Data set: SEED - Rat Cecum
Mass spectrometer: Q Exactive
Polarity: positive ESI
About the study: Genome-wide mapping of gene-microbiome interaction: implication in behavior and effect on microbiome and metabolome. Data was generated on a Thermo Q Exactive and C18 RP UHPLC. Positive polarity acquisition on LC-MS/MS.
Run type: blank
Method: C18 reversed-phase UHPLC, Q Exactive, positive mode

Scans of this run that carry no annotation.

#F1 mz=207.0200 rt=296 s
115.9639 100
116.9718 3
133.9744 27
156.9895 2
165.9908 8
184.0007 10

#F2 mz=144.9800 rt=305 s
62.9294 19
103.9555 16
121.9660 100
144.9821 4

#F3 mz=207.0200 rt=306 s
115.9640 100
116.9725 3
133.9743 31
156.9907 7
165.9910 10
184.0014 12

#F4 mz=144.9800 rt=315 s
62.9294 17
103.9555 11
121.9661 100
144.9821 4

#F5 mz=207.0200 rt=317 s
115.9640 100
116.9719 4
133.9745 37
165.9908 8
169.9191 2
184.0019 11

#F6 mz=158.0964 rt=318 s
71.0456 4
78.9764 4
90.9766 37
102.0912 14
117.9597 8
158.0965 100

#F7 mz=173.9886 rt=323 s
56.0691 59
59.9668 54
74.0878 64
118.9673 100
132.0816 68

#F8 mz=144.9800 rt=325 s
62.9294 20
103.9554 14
121.9660 100
144.9821 5

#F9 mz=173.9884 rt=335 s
132.0803 100

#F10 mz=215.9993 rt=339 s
87.9771 100
143.8285 12
173.9883 66
177.8297 12

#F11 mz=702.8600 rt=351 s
90.9766 67
158.9641 69
226.9514 100
294.9399 2
362.9272 10

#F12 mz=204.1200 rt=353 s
72.9373 9
112.9668 4
113.9637 100
122.0712 9
131.9742 41
154.9901 9
162.1022 3
162.1278 3
163.0980 5
186.1025 3
187.0981 3
